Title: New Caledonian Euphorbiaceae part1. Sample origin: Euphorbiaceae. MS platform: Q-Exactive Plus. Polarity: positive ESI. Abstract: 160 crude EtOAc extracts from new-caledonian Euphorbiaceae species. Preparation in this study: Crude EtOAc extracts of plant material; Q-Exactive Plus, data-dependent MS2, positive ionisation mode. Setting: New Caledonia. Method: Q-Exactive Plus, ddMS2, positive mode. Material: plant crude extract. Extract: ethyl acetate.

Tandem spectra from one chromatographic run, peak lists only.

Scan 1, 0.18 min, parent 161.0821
strong (>30%): 68.0500 93.0451 120.0557 161.0822
medium (5-30%): 54.0346 79.0295 92.0498 95.0608 96.0447 107.0607 119.0607 121.0639 134.0710
weak (<5%): 67.0298 69.0453 94.0531 105.0704 108.0556 111.0560 136.0506

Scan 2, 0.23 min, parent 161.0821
strong (>30%): 68.0500 93.0451 120.0557 161.0821
medium (5-30%): 54.0345 63.9607 63.9634 63.9664 63.9696 67.0295 79.0296 92.0497 95.0607 96.0448 108.0559 119.0604 121.0634 134.0712
weak (<5%): 80.0499 94.0400 101.1394 111.0552

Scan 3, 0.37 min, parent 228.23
strong (>30%): 228.2320
medium (5-30%): 65.0987 120.9796 123.8517

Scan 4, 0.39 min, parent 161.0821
strong (>30%): 68.0501 93.0452 120.0556 121.0635 161.0823
medium (5-30%): 54.0345 64.8876 79.0294 92.0500 95.0606 96.0447 119.0605 134.0712
weak (<5%): 75.0352 108.0564 136.0507

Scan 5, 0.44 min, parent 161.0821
strong (>30%): 68.0501 93.0452 120.0558 121.0639 161.0823
medium (5-30%): 54.0344 67.0297 69.0452 79.0295 92.0496 95.0608 96.0450 108.0563 111.0554 119.0606 134.0716
weak (<5%): 94.0530 96.0505 105.0464 134.1499 136.0504 145.0030

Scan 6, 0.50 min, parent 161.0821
strong (>30%): 68.0501 93.0451 120.0557 161.0822
medium (5-30%): 54.0344 69.0452 79.0296 92.0500 95.0608 96.0446 107.0608 111.0552 119.0604 121.0638 134.0715
weak (<5%): 66.0344 67.0296 80.0497 94.0406 105.0700 108.0559 136.0504

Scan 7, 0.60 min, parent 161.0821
strong (>30%): 68.0501 93.0452 120.0558 161.0822
medium (5-30%): 54.0345 65.0834 69.0453 79.0294 92.0500 95.0608 96.0448 119.0606 121.0641 134.0712
weak (<5%): 66.0344 108.0557 111.0557 117.0700 141.1572 144.0547

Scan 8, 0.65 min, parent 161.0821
strong (>30%): 68.0501 93.0450 120.0558 161.0821
medium (5-30%): 54.0345 79.0293 95.0607 96.0448 119.0605 121.0640 134.0711
weak (<5%): 67.0297 84.8912 92.0502 107.0605 108.0554 111.0563 119.0856 147.9820

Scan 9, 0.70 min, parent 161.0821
strong (>30%): 68.0500 93.0451 96.0448 120.0558 121.0636 161.0821
medium (5-30%): 54.0345 67.0297 69.0453 79.0295 80.0499 92.0499 95.0607 108.0558 111.0556 119.0605 134.0710 139.1712
weak (<5%): 136.0399

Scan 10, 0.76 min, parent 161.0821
strong (>30%): 68.0501 93.0452 120.0557 161.0824
medium (5-30%): 54.0344 58.0231 79.0296 96.0448 119.0604 121.0635 134.0711 139.8894

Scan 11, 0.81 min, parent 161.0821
strong (>30%): 93.0451 120.0557 121.0637 161.0820
medium (5-30%): 54.0345 67.0297 68.0501 79.0295 92.0497 95.0607 96.0447 105.0701 111.0553 119.0604 119.0852 134.0712
weak (<5%): 66.0343 69.0452 107.0610 108.0560 133.1013 135.0663

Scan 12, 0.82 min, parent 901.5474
strong (>30%): 545.2183 573.2132
medium (5-30%): 499.2124 501.2306 517.2238 518.2267 529.2226 530.2241 535.2374 546.2202 555.2008 563.2271 605.2379 823.5171
weak (<5%): 69.0705 473.1960 500.2126 516.2123 527.2060 561.2128 562.2155 574.2154

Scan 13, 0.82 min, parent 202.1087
strong (>30%): 161.0820
medium (5-30%): 120.0556 179.0928 202.1084
weak (<5%): 68.0499 79.0295 93.0450 95.0606 119.0606 121.0641 134.0711 162.0876 175.0978

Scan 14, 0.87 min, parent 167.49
strong (>30%): 78.0139 79.0218 134.9198 152.9303
medium (5-30%): 61.0113 62.0191 62.9906 71.9299 72.9376 89.9403 90.9482 114.9864 115.9840 116.9094 117.9597 123.9916 124.9898 134.9560 150.9511 157.0110
weak (<5%): 102.9481 143.9672

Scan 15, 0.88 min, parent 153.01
strong (>30%): 79.0218 101.0137 109.0111 123.0085
medium (5-30%): 61.0113 62.0146 63.0071 70.9424 71.9299 72.9377 90.9482 111.9686 114.0031 118.0163 122.9423 130.9665 132.0137 134.9562 137.9289 141.0160 148.9770 150.9510

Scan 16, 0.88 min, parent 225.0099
strong (>30%): 62.0192 165.0067
medium (5-30%): 55.9351 61.0113 64.0150 71.9299 72.9377 87.9071 90.9481 105.9174 118.9251 134.9562 136.9358 137.0117 146.9959 150.9510 155.0220 166.0078 179.9547 183.0172
weak (<5%): 63.0225 178.9456

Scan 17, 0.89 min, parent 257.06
strong (>30%): 134.9561 150.9510 178.9458
medium (5-30%): 152.9666 168.9615 196.9564
weak (<5%): 61.0113 89.9403 90.9481 135.9564

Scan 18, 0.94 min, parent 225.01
strong (>30%): 62.0191 165.0066
medium (5-30%): 55.9351 61.0113 63.0223 64.0149 71.9298 72.9377 90.9481 118.9251 134.9561 136.9357 137.0117 146.9960 150.9507 155.0220 166.0073 183.0172
weak (<5%): 151.9591 178.9456 179.9548 196.9566

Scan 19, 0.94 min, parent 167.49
strong (>30%): 79.0217 134.9198 157.0109
medium (5-30%): 61.0113 62.0191 62.9906 71.9299 72.9376 78.0139 89.9403 90.9480 114.9864 115.9844 116.9093 134.9560 138.9998 141.0159 150.9509 152.9303
weak (<5%): 102.9480 124.9898 143.9670

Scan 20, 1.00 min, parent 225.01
strong (>30%): 62.0191 165.0066
medium (5-30%): 55.9351 61.0113 64.0149 71.9299 72.9377 90.9481 118.9249 134.9566 137.0118 146.9959 150.9514 151.9588 155.0223 166.0074 178.9458 183.0170
weak (<5%): 63.0225 105.9174 136.9354 179.9538

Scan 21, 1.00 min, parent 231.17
strong (>30%): 114.0915
medium (5-30%): 55.0549 85.9801 131.1179 213.1596 214.1435
weak (<5%): 83.0498 96.0809 101.0599 115.0949

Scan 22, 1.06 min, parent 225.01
strong (>30%): 62.0191 165.0066
medium (5-30%): 55.9351 61.0113 64.0149 71.9298 72.9375 87.9069 90.9480 105.9171 118.9253 134.9562 137.0116 146.9957 150.9508 155.0222 166.0074 178.9453 183.0171
weak (<5%): 63.0223 136.9356 151.9587

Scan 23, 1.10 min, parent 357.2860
strong (>30%): 114.0915 131.1179 227.1751 244.2017 340.2584 357.2856
medium (5-30%): 96.0810 113.1074 209.1649 226.1912 322.2485 339.2755
weak (<5%): 61.0112 228.1788

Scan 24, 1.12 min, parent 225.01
strong (>30%): 62.0191 165.0066
medium (5-30%): 55.9351 61.0113 64.0148 71.9298 72.9376 90.9481 118.9252 134.9565 137.0117 146.9960 150.9512 155.0221 166.0077 183.0171
weak (<5%): 63.0224 105.9172 136.9352 151.9588 152.9662 155.9747

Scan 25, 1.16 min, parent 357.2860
strong (>30%): 114.0914 227.1752 244.2017 340.2589 357.2854
medium (5-30%): 96.0811 113.1073 131.1179 209.1645 226.1918 322.2497 339.2748
weak (<5%): 61.0112 228.1789

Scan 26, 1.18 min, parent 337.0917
strong (>30%): 131.0492 187.0389 191.0701 204.0417 215.0697 217.0495 219.0650 245.0446 260.0678 262.0472 277.0703
medium (5-30%): 161.0598 169.0643 189.0544 197.0599 213.0549 218.0568 229.0867 231.0646 233.0800 235.0598 275.0913

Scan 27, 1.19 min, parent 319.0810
strong (>30%): 131.0493 159.0437 169.0645 187.0387 191.0702 219.0652 260.0673 287.0548
medium (5-30%): 141.0697 157.0647 159.0806 185.0595 187.0752 189.0542 197.0596 201.0550 215.0340 215.0701 217.0495 218.0574 231.0650 259.0597

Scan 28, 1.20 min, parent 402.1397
strong (>30%): 64.0176 275.0914
medium (5-30%): 74.9873 119.0339 191.0711 219.0650 245.8797 260.0672 311.8878 323.9066

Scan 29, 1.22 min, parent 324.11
strong (>30%): 228.9287 246.9387 294.1783 324.1055
medium (5-30%): 61.0113 230.9077 245.9307 263.9416

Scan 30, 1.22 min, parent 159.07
strong (>30%): 55.9351 57.0342 128.9508 135.9452 146.9612
medium (5-30%): 61.0291 72.9377 73.9455 88.9688 89.9403 90.9481 97.0079 106.9922 107.9506 113.9639 114.9717 117.9349 125.0026 125.9611 132.9583 150.9686 153.9557

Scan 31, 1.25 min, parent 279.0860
strong (>30%): 123.0440 145.0647 147.0439 149.0231 173.0596 215.0698
medium (5-30%): 61.0112 131.0492 133.0646 149.0596 159.0802 161.0596 171.0438 175.0386 177.0544 185.0593 187.0749 189.0544 197.0602 199.0751 201.0546 219.0656

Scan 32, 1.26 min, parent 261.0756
strong (>30%): 121.0284 145.0647 147.0441 171.0439 173.0598 187.0756 197.0597 201.0547 215.0703 219.0659
medium (5-30%): 98.9757 116.9863 133.0648 159.0804 161.0599 169.0646 173.0120 175.0393 185.0596 189.0547 192.9622 243.0656

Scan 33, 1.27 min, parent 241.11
strong (>30%): 84.9601 162.9734 180.9841 181.0857 192.0779
medium (5-30%): 102.9706 154.0623 164.0832 177.0549 182.0891 195.1011 223.0966
weak (<5%): 114.0913 151.0754 163.0754 180.0781 193.0831 198.9952

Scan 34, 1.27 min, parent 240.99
strong (>30%): 84.9601 162.9734 180.9841 181.0858 192.0780
medium (5-30%): 65.0306 102.9705 154.0621 177.0546 195.1010 223.0968
weak (<5%): 62.0190 114.0914 151.0753 164.0830 179.0703 180.0779 182.0891 198.9945

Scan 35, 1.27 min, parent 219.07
strong (>30%): 145.0647 173.0596 177.0338 192.9620
medium (5-30%): 61.0112 131.0489 133.0641 134.9562 135.0229 147.0436 150.9511 152.9669 157.0108 159.0066 159.0230 159.0439 163.0382 175.0390 201.0544
weak (<5%): 117.0702 119.0490 139.0179

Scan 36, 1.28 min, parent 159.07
strong (>30%): 55.9351 128.9508 135.9453 146.9612
medium (5-30%): 57.0342 70.9585 72.9377 73.9454 88.9688 89.9403 90.9481 97.0079 106.9923 107.9507 113.9638 114.9717 117.9349 125.0026 125.9611 132.9582 150.9686 153.9559

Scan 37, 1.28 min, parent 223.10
strong (>30%): 62.0191 192.0780
medium (5-30%): 55.9350 61.0113 71.9299 72.9376 87.0445 90.9481 105.0007 105.9174 118.9247 119.0163 134.9562 150.9513 151.9591 177.0541 178.9458 191.0697 193.0826 223.0964
weak (<5%): 155.9748 208.0733

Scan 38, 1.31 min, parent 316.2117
strong (>30%): 216.1229
medium (5-30%): 84.0813 85.0653 102.0919 123.1169 159.0652 176.0915 316.2124
weak (<5%): 57.0704 114.0914 115.0394 144.0655 217.1271

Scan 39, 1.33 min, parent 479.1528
strong (>30%): 479.1526
weak (<5%): 71.0602 87.0159 438.8151

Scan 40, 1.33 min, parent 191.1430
strong (>30%): 107.0858 131.0856 133.1012 149.1325 173.1324 191.1429
medium (5-30%): 61.0113 62.0191 93.0702 95.0861 105.0701 109.0651 109.1013 119.0855 121.1013 135.0804 145.1012 146.9463 147.1165 150.9512 158.1089 177.0548

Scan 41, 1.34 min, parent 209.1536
strong (>30%): 55.0549 83.0496 83.0860 121.1013 151.1115 167.1430
medium (5-30%): 69.0705 93.0701 95.0496 97.0651 97.1015 100.1123 107.0857 109.0651 109.1014 123.1169 125.0964 149.1326 153.0910 163.1483 203.9382 209.1534

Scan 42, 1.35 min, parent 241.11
strong (>30%): 181.0858 192.0780
medium (5-30%): 84.9602 154.0623 162.9735 164.0831 177.0546 180.0781 180.9842 182.0892 195.1011 223.0963
weak (<5%): 63.9673 102.9702 114.0913 148.0520 151.0755 163.0743 166.0623 179.0699 191.0706 193.0827

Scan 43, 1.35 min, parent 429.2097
strong (>30%): 429.2093
weak (<5%): 96.8573 197.2255 235.8041

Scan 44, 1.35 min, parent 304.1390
strong (>30%): 85.0289 97.0287 142.0862 184.0968
medium (5-30%): 60.0451 69.0340 69.0705 71.0860 81.0339 103.0393 109.0288 114.0916 127.0390 156.1023 208.0968 250.1063
weak (<5%): 57.0340 61.0290 73.0289 86.0240 97.0651 138.0914

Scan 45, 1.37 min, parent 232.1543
strong (>30%): 114.0916
medium (5-30%): 55.0549 101.0601 132.1020 214.1437
weak (<5%): 69.0704 96.0812 97.0650 115.0758 115.0949 215.1469

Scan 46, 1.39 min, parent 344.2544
strong (>30%): 114.0915 227.1752
medium (5-30%): 96.0811 131.1179 228.1594 244.2019 326.2440 327.2272
weak (<5%): 89.0600 115.0949 214.1432 226.1911

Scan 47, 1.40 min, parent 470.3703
strong (>30%): 114.0915 209.1647 227.1752 244.2017 322.2486 340.2589 357.2858 470.3700
medium (5-30%): 96.0811 113.1075 131.1179 226.1911 228.1594 228.1793 339.2755 358.2888 435.3324 452.3592 453.3435
weak (<5%): 115.0947 210.1685 341.2666

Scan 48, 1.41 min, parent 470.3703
strong (>30%): 114.0915 209.1648 227.1752 244.2018 357.2860
medium (5-30%): 96.0811 115.0949 131.1179 210.1682 226.1911 228.1589 228.1789 245.2052 322.2485 323.2528 340.2577 341.2639 358.2890 452.3594 453.3461 454.3476 470.3705

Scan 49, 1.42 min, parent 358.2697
strong (>30%): 114.0915 227.1751 228.1593
medium (5-30%): 96.0810 131.1177 132.1019 209.1646 245.1857 340.2596 341.2422 358.2697
weak (<5%): 69.0705 229.1631 322.2483

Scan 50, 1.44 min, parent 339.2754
strong (>30%): 114.0916 339.2754
medium (5-30%): 96.0812 209.1647 227.1752
weak (<5%): 69.0706 113.1076 131.1185 226.1913 322.2484

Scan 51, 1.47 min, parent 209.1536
strong (>30%): 95.0495
medium (5-30%): 55.0549 71.0498 83.0496 83.0860 85.0652 93.0703 99.0444 107.0856 109.0650 109.1014 121.1012 133.1011 149.1326 151.1115 153.0909 167.1430 173.1323 185.9280 191.1431 203.9382 209.1532

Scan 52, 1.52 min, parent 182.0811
strong (>30%): 108.0810 125.0598 136.0757 164.0705 182.0810
medium (5-30%): 67.0549 79.0547 81.0703 95.0494 97.0650 109.0649 113.9639 123.0442 126.0551 126.0915 132.9588 154.0862 155.9746
weak (<5%): 83.0858 84.9601 137.0790 177.9562

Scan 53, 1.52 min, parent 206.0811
strong (>30%): 178.0861 206.0810
medium (5-30%): 64.0972 67.0548 95.0494 108.0811 150.0912 179.0896
weak (<5%): 96.0447 109.0650 110.0607 122.0965 123.0805 149.0961

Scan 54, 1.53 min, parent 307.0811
strong (>30%): 147.0440 161.0594 189.0545 191.0339 201.0546
medium (5-30%): 61.0289 85.0287 121.0285 133.0646 169.0642 173.0596 177.0542 181.0647 185.0596 187.0390 187.0752 197.0598 199.0755 213.0540 215.0706 229.0492 243.0654

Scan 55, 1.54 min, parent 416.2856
strong (>30%): 89.0602 133.0858
medium (5-30%): 64.5101 96.7676
weak (<5%): 50.5936 72.2715 77.6937 101.6835 126.6495 177.1122

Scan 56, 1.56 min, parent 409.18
strong (>30%): 409.1831
weak (<5%): 106.0289 124.0393 203.0524

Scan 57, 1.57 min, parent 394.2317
strong (>30%): 394.2314
medium (5-30%): 266.1838
weak (<5%): 64.0552 64.0589 147.0443 267.1880 377.2072

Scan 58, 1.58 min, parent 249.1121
strong (>30%): 159.0804 161.0958 187.0755 189.0910 249.1121
medium (5-30%): 69.0339 105.0698 129.0700 131.0858 141.0704 143.0859 147.1170 157.0651 170.0732 170.9149 171.0807 173.0606 188.9252 204.0784 216.0776 221.1171 231.1013

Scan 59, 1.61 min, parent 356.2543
strong (>30%): 114.0915
medium (5-30%): 85.0652 96.0811 113.0599 131.1179 190.1222 208.1330 227.1751 244.2016
weak (<5%): 69.0705 113.1074 115.0946 207.1495 226.1918 338.2428

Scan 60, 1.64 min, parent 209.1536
strong (>30%): 107.0858 125.0961 149.0960 151.1117 209.1536
medium (5-30%): 55.0549 69.0340 69.0705 83.0496 95.0860 97.1015 99.0808 109.1014 121.1014 133.1013 135.0803 149.1324 153.0908 163.1480 173.1321 191.1430 203.9382
